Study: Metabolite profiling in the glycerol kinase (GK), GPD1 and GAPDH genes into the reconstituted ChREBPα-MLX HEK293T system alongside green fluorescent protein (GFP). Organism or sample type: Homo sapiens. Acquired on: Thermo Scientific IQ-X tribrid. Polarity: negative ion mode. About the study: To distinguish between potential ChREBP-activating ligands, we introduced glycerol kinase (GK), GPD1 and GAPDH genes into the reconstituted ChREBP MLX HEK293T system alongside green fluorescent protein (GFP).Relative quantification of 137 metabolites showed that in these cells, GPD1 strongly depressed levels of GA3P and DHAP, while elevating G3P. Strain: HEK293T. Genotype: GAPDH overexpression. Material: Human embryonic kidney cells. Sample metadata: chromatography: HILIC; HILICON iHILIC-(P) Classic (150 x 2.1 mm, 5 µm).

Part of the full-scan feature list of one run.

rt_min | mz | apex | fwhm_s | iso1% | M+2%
5.91 | 192.023 | 1.5e4 | 12 | - | -
5.91 | 176.061 | 1.3e4 | 8 | - | -
5.93 | 333.012 | 2.1e5 | 15 | 14 | 4
5.93 | 228.010 | 1.2e5 | 11 | 7 | 37
5.93 | 332.016 | 4.9e4 | 17 | - | -
5.93 | 185.022 | 4.5e4 | 12 | - | -
5.93 | 171.041 | 4.4e4 | 9 | - | -
5.93 | 388.172 | 2.4e4 | 8 | - | -
5.93 | 295.097 | 2.4e4 | 8 | - | -
5.93 | 276.126 | 2.2e4 | 6 | - | -
5.93 | 265.015 | 2.1e4 | 6 | - | -
5.93 | 364.151 | 2.1e4 | 8 | - | -
5.93 | 340.998 | 2.0e4 | 8 | - | -
5.93 | 187.019 | 1.8e4 | 12 | - | -
5.93 | 410.989 | 1.4e4 | 14 | - | -
5.96 | 292.104 | 1.7e5 | 8 | 10 | -
5.96 | 226.083 | 1.1e5 | 8 | - | -
5.96 | 296.007 | 8.5e4 | 11 | 11 | -
5.96 | 165.019 | 8.1e4 | 8 | - | -
5.96 | 252.000 | 3.1e4 | 8 | - | -
5.96 | 162.023 | 2.8e4 | 11 | - | -
5.96 | 192.043 | 2.8e4 | 11 | - | -
5.96 | 259.059 | 2.7e4 | 14 | - | -
5.96 | 276.091 | 2.5e4 | 11 | - | -
5.96 | 295.011 | 2.1e4 | 11 | - | -
5.96 | 252.087 | 2.0e4 | 9 | - | -
5.96 | 203.103 | 1.4e4 | 11 | - | -
5.96 | 234.921 | 1.4e4 | 32 | - | -
5.96 | 356.182 | 1.3e4 | 19 | - | -
5.96 | 200.019 | 1.3e4 | 9 | - | -
5.98 | 286.912 | 2.0e5 | 34 | - | -
5.98 | 216.099 | 1.5e5 | 9 | 7 | -
5.98 | 275.070 | 9.6e4 | 9 | - | -
5.98 | 288.909 | 8.8e4 | 35 | - | -
5.98 | 373.984 | 6.5e4 | 8 | - | -
5.98 | 116.074 | 6.0e4 | 9 | - | -
5.98 | 268.901 | 5.6e4 | 9 | - | -
5.98 | 116.075 | 4.6e4 | 14 | - | -
5.98 | 336.898 | 3.9e4 | 8 | - | -
5.98 | 116.076 | 3.5e4 | 8 | - | -
5.98 | 287.911 | 3.0e4 | 35 | - | -
5.98 | 270.898 | 2.2e4 | 9 | - | -
5.98 | 255.110 | 1.9e4 | 12 | - | -
5.98 | 440.144 | 1.8e4 | 17 | - | -
5.98 | 372.988 | 1.8e4 | 8 | - | -
5.98 | 153.001 | 1.8e4 | 8 | - | -
5.98 | 214.049 | 1.7e4 | 25 | - | -
5.98 | 163.840 | 1.6e4 | 9 | - | -
5.98 | 153.003 | 1.4e4 | 6 | - | -
5.98 | 165.837 | 1.3e4 | 25 | - | -
5.98 | 263.055 | 1.3e4 | 6 | - | -
5.98 | 724.325 | 1.3e4 | 8 | - | -
6.01 | 187.061 | 6.1e4 | 8 | - | -
6.01 | 450.173 | 4.3e4 | 8 | - | -
6.01 | 404.167 | 4.1e4 | 12 | 17 | -
6.01 | 378.097 | 3.8e4 | 8 | - | -
6.01 | 143.071 | 3.8e4 | 9 | - | -
6.01 | 316.151 | 3.0e4 | 15 | - | -
6.01 | 217.108 | 2.2e4 | 21 | - | -
6.01 | 291.065 | 1.9e4 | 9 | - | -
6.01 | 330.167 | 1.9e4 | 12 | - | -
6.01 | 333.999 | 1.6e4 | 6 | - | -
6.01 | 456.157 | 1.4e4 | 12 | - | -
6.01 | 413.204 | 1.4e4 | 9 | - | -
6.03 | 175.072 | 1.6e5 | 11 | - | -
6.03 | 277.086 | 2.8e4 | 13 | - | -
6.03 | 259.075 | 2.2e4 | 18 | - | -
6.03 | 356.146 | 2.0e4 | 8 | - | -
6.03 | 548.203 | 1.8e4 | 6 | - | -
6.03 | 254.103 | 1.8e4 | 12 | - | -
6.03 | 224.093 | 1.7e4 | 15 | - | -
6.03 | 265.093 | 1.2e4 | 6 | - | -
6.06 | 293.114 | 7.0e4 | 9 | - | -
6.06 | 361.007 | 5.3e4 | 8 | - | -
6.06 | 319.097 | 4.5e4 | 8 | - | -
6.06 | 315.131 | 3.4e4 | 8 | - | -
6.06 | 201.124 | 2.2e4 | 11 | - | -
6.06 | 228.088 | 1.9e4 | 10 | - | -
6.06 | 331.984 | 1.8e4 | 12 | - | -
6.06 | 220.082 | 1.6e4 | 15 | - | -
6.06 | 199.055 | 1.4e4 | 6 | - | -
6.08 | 102.020 | 2.2e5 | 12 | - | -
6.08 | 103.999 | 1.1e5 | 11 | - | -
6.08 | 502.215 | 5.0e4 | 8 | - | -
6.08 | 249.055 | 4.1e4 | 8 | - | -
6.08 | 303.120 | 3.9e4 | 10 | 31 | -
6.08 | 216.010 | 1.5e4 | 9 | - | -
6.11 | 238.039 | 1.3e5 | 10 | - | -
6.11 | 260.089 | 6.4e4 | 16 | - | -
6.11 | 110.061 | 3.1e4 | 10 | - | -
6.11 | 201.077 | 2.1e4 | 16 | - | -
6.11 | 204.051 | 2.0e4 | 9 | - | -
6.13 | 125.001 | 2.2e5 | 6 | - | -
6.13 | 302.105 | 1.6e5 | 7 | 14 | -
6.13 | 162.041 | 1.1e5 | 9 | - | -
6.13 | 338.082 | 1.1e5 | 7 | 19 | 31
6.13 | 237.124 | 1.0e5 | 22 | - | -
6.13 | 125.036 | 1.0e5 | 9 | - | -
6.13 | 81.046 | 9.9e4 | 9 | - | -
6.13 | 272.036 | 9.0e4 | 7 | - | -
6.13 | 169.834 | 8.8e4 | 9 | - | -
6.13 | 227.104 | 7.0e4 | 13 | - | -
6.13 | 265.148 | 6.9e4 | 24 | - | -
6.13 | 167.837 | 6.9e4 | 9 | - | -
6.13 | 295.007 | 6.4e4 | 7 | - | -
6.13 | 130.957 | 5.7e4 | 13 | - | -
6.13 | 279.099 | 5.5e4 | 12 | - | -
6.13 | 305.081 | 5.0e4 | 7 | - | -
6.13 | 246.080 | 4.8e4 | 7 | - | -
6.13 | 239.023 | 4.7e4 | 6 | - | -
6.13 | 337.086 | 4.7e4 | 9 | - | -
6.13 | 301.109 | 4.4e4 | 7 | - | -
6.13 | 207.979 | 4.0e4 | 13 | - | -
6.13 | 78.986 | 3.9e4 | 9 | - | -
6.13 | 273.098 | 3.9e4 | 7 | - | -
6.13 | 103.040 | 3.7e4 | 15 | - | -
6.13 | 327.181 | 3.6e4 | 15 | - | -
6.13 | 209.976 | 3.1e4 | 15 | - | -
6.13 | 231.087 | 2.9e4 | 10 | - | -
6.13 | 86.025 | 2.8e4 | 13 | - | -
6.13 | 189.077 | 2.7e4 | 15 | - | -
6.13 | 374.102 | 2.6e4 | 9 | - | -
6.13 | 309.171 | 2.0e4 | 25 | - | -
6.13 | 185.082 | 1.7e4 | 10 | - | -
6.13 | 126.020 | 1.6e4 | 9 | - | -
6.13 | 170.046 | 1.5e4 | 15 | - | -
6.13 | 308.187 | 1.4e4 | 27 | - | -
6.13 | 193.072 | 1.4e4 | 7 | - | -
6.13 | 127.040 | 1.2e4 | 10 | - | -
6.16 | 136.892 | 2.1e5 | 12 | - | -
6.16 | 293.010 | 1.4e5 | 7 | - | -
6.16 | 297.004 | 1.1e5 | 9 | - | -
6.16 | 215.055 | 1.0e5 | 10 | - | -
6.16 | 89.028 | 9.8e4 | 15 | - | -
6.16 | 147.030 | 8.8e4 | 13 | - | -
6.16 | 289.086 | 8.0e4 | 6 | - | -
6.16 | 135.895 | 7.8e4 | 12 | - | -
6.16 | 292.072 | 7.3e4 | 7 | - | -
6.16 | 158.046 | 5.8e4 | 9 | - | -
6.16 | 171.831 | 5.5e4 | 9 | - | -
6.16 | 232.083 | 5.2e4 | 9 | - | -
6.16 | 275.000 | 4.8e4 | 9 | - | -
6.16 | 112.040 | 4.5e4 | 13 | - | -
6.16 | 132.030 | 4.2e4 | 13 | - | -
6.16 | 318.061 | 4.1e4 | 7 | - | -
6.16 | 282.084 | 3.7e4 | 10 | - | -
6.16 | 217.071 | 3.3e4 | 9 | - | -
6.16 | 290.070 | 3.2e4 | 6 | - | -
6.16 | 150.033 | 3.0e4 | 13 | - | -
6.16 | 221.012 | 2.5e4 | 10 | - | -
6.16 | 219.087 | 2.3e4 | 7 | - | -
6.16 | 274.033 | 2.3e4 | 9 | - | -
6.16 | 215.092 | 2.2e4 | 10 | - | -
6.16 | 445.082 | 2.2e4 | 7 | - | -
6.16 | 229.072 | 2.1e4 | 16 | - | -
6.16 | 247.082 | 2.1e4 | 10 | - | -
6.16 | 178.018 | 2.0e4 | 7 | - | -
6.16 | 417.179 | 1.8e4 | 21 | - | -
6.16 | 225.088 | 1.8e4 | 6 | - | -
6.16 | 144.085 | 1.7e4 | 13 | - | -
6.16 | 246.117 | 1.7e4 | 12 | - | -
6.16 | 140.072 | 1.6e4 | 21 | - | -
6.18 | 242.078 | 2.2e5 | 7 | - | -
6.18 | 187.097 | 2.1e5 | 9 | - | -
6.18 | 89.023 | 1.4e5 | 16 | - | -
6.18 | 110.097 | 1.2e5 | 12 | - | -
6.18 | 125.024 | 7.0e4 | 13 | - | -
6.18 | 277.073 | 6.9e4 | 9 | - | -
6.18 | 107.035 | 5.9e4 | 9 | - | -
6.18 | 276.109 | 5.2e4 | 9 | - | -
6.18 | 87.045 | 4.2e4 | 12 | - | -
6.18 | 83.014 | 1.8e4 | 10 | - | -
6.21 | 217.017 | 1.0e5 | 10 | - | -
6.21 | 337.095 | 9.9e4 | 7 | - | -
6.21 | 290.099 | 9.7e4 | 9 | - | -
6.21 | 76.970 | 9.6e4 | 13 | - | -
6.21 | 248.973 | 9.5e4 | 15 | - | -
6.21 | 205.052 | 9.4e4 | 9 | - | -
6.21 | 188.075 | 9.4e4 | 10 | - | -
6.21 | 85.029 | 8.7e4 | 10 | - | -
6.21 | 139.984 | 7.5e4 | 12 | - | -
6.21 | 170.997 | 4.6e4 | 13 | - | -
6.21 | 95.014 | 4.6e4 | 10 | - | -
6.21 | 132.900 | 4.4e4 | 10 | - | -
6.21 | 174.023 | 3.9e4 | 6 | - | -
6.21 | 99.926 | 3.4e4 | 13 | - | -
6.21 | 84.009 | 3.3e4 | 13 | - | -
6.21 | 137.892 | 3.0e4 | 10 | - | -
6.21 | 202.083 | 3.0e4 | 9 | - | -
6.21 | 96.009 | 2.9e4 | 13 | - | -
6.21 | 230.078 | 2.9e4 | 15 | - | -
6.21 | 257.103 | 2.8e4 | 7 | - | -
6.21 | 217.049 | 2.7e4 | 9 | - | -
6.21 | 128.072 | 2.7e4 | 16 | - | -
6.21 | 196.065 | 2.5e4 | 12 | - | -
6.21 | 239.140 | 2.5e4 | 12 | - | -
6.21 | 156.066 | 2.4e4 | 15 | - | -
6.21 | 700.189 | 2.3e4 | 12 | - | -
6.21 | 215.869 | 2.3e4 | 12 | - | -
6.21 | 122.025 | 2.2e4 | 16 | - | -
